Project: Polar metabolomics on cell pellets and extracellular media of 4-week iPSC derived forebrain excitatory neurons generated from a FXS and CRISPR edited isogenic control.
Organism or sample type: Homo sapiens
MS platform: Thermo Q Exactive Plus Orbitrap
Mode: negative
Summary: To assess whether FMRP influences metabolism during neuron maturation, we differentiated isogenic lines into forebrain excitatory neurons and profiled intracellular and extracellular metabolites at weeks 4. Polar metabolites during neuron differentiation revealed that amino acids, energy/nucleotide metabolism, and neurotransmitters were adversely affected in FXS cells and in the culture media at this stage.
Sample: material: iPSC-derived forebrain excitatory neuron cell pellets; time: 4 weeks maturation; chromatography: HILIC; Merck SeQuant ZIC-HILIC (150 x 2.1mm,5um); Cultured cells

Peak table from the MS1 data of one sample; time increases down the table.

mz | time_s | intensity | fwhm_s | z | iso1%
281.116 | 229 | 2.9e5 | 6 | - | -
148.070 | 229 | 2.7e5 | 20 | - | -
178.025 | 229 | 1.8e5 | 9 | - | -
312.122 | 229 | 1.8e5 | 4 | - | -
127.014 | 231 | 2.4e5 | 9 | - | -
105.032 | 231 | 2.3e5 | 7 | - | -
209.067 | 231 | 2.1e5 | 13 | - | -
204.077 | 231 | 1.8e5 | 11 | - | -
181.051 | 232 | 3.0e5 | 23 | - | -
201.041 | 232 | 2.9e5 | 23 | - | -
145.015 | 232 | 2.6e5 | 9 | - | -
163.025 | 232 | 2.5e5 | 41 | - | -
136.990 | 232 | 2.3e5 | 7 | - | -
121.028 | 234 | 1.2e6 | 7 | - | -
162.022 | 235 | 4.8e5 | 21 | - | -
169.061 | 236 | 1.7e5 | 10 | - | -
127.050 | 238 | 9.7e5 | 23 | - | -
123.030 | 238 | 5.9e5 | 23 | - | -
116.034 | 238 | 5.2e5 | 20 | - | -
251.105 | 238 | 5.2e5 | 26 | - | -
132.029 | 238 | 4.4e5 | 19 | - | -
125.071 | 238 | 4.2e5 | 43 | - | -
264.101 | 238 | 3.6e5 | 18 | 1 | 7
195.067 | 238 | 3.3e5 | 101 | - | -
207.052 | 238 | 3.0e5 | 37 | - | -
144.043 | 238 | 2.6e5 | 27 | - | -
145.059 | 238 | 2.5e5 | 21 | - | -
84.044 | 238 | 2.5e5 | 43 | - | -
131.009 | 238 | 2.4e5 | 11 | - | -
171.102 | 238 | 2.2e5 | 6 | - | -
283.095 | 238 | 2.1e5 | 9 | - | -
292.132 | 238 | 2.0e5 | 15 | - | -
82.048 | 238 | 1.8e5 | 6 | - | -
232.120 | 238 | 1.7e5 | 11 | - | -
262.095 | 238 | 1.7e5 | 9 | - | -
121.028 | 239 | 8.6e5 | 6 | - | -
112.014 | 239 | 2.3e5 | 20 | - | -
135.970 | 239 | 2.0e5 | 6 | - | -
214.092 | 241 | 1.9e5 | 11 | - | -
135.067 | 242 | 1.2e6 | 43 | - | -
243.100 | 242 | 8.7e5 | 38 | - | -
255.100 | 242 | 7.7e5 | 41 | - | -
229.084 | 242 | 7.2e5 | 27 | - | -
241.084 | 242 | 7.1e5 | 30 | - | -
232.084 | 242 | 6.2e5 | 34 | - | -
153.030 | 242 | 6.0e5 | 23 | - | -
189.041 | 242 | 5.9e5 | 39 | - | -
253.085 | 242 | 5.4e5 | 28 | - | -
252.100 | 242 | 5.3e5 | 26 | - | -
84.019 | 242 | 5.0e5 | 19 | - | -
119.035 | 242 | 4.9e5 | 19 | - | -
215.068 | 242 | 4.4e5 | 40 | - | -
220.084 | 242 | 4.3e5 | 9 | - | -
253.121 | 242 | 3.5e5 | 27 | - | -
278.116 | 242 | 3.4e5 | 17 | - | -
85.039 | 242 | 3.3e5 | 20 | - | -
168.077 | 242 | 3.1e5 | 43 | - | -
271.095 | 242 | 3.0e5 | 23 | - | -
294.111 | 242 | 2.9e5 | 37 | - | -
254.105 | 242 | 2.9e5 | 23 | - | -
175.025 | 242 | 2.9e5 | 37 | - | -
127.014 | 242 | 2.9e5 | 19 | - | -
165.066 | 242 | 2.8e5 | 17 | - | -
93.019 | 242 | 2.5e5 | 23 | - | -
154.025 | 242 | 2.4e5 | 9 | - | -
128.932 | 242 | 2.3e5 | 10 | - | -
147.075 | 242 | 2.2e5 | 37 | - | -
203.076 | 242 | 2.2e5 | 11 | - | -
219.052 | 242 | 2.0e5 | 7 | - | -
290.116 | 242 | 1.9e5 | 13 | - | -
101.034 | 242 | 1.7e5 | 6 | - | -
72.008 | 244 | 2.8e5 | 27 | - | -
147.030 | 246 | 1.3e6 | 39 | - | -
188.057 | 246 | 1.3e6 | 39 | - | -
174.067 | 246 | 1.3e6 | 43 | - | -
100.998 | 246 | 1.3e6 | 17 | - | -
166.061 | 246 | 1.3e6 | 41 | - | -
212.094 | 246 | 1.2e6 | 43 | - | -
139.050 | 246 | 1.2e6 | 43 | - | -
96.008 | 246 | 1.2e6 | 21 | - | -
159.030 | 246 | 1.2e6 | 41 | - | -
155.035 | 246 | 1.1e6 | 41 | - | -
119.060 | 246 | 1.1e6 | 97 | - | -
158.071 | 246 | 1.1e6 | 43 | - | -
160.062 | 246 | 1.1e6 | 40 | - | -
164.082 | 246 | 1.1e6 | 44 | - | -
115.014 | 246 | 1.0e6 | 19 | - | -
200.057 | 246 | 1.0e6 | 41 | - | -
100.039 | 246 | 1.0e6 | 44 | - | -
205.073 | 246 | 1.0e6 | 43 | - | -
142.040 | 246 | 1.0e6 | 39 | - | -
158.035 | 246 | 1.0e6 | 43 | - | -
140.046 | 246 | 9.9e5 | 20 | - | -
113.034 | 246 | 9.7e5 | 43 | - | -
135.019 | 246 | 9.5e5 | 23 | - | -
98.035 | 246 | 9.4e5 | 20 | - | -
237.089 | 246 | 9.3e5 | 39 | 1 | 16
162.078 | 246 | 9.1e5 | 43 | - | -
143.035 | 246 | 8.9e5 | 39 | - | -
176.082 | 246 | 8.8e5 | 44 | - | -
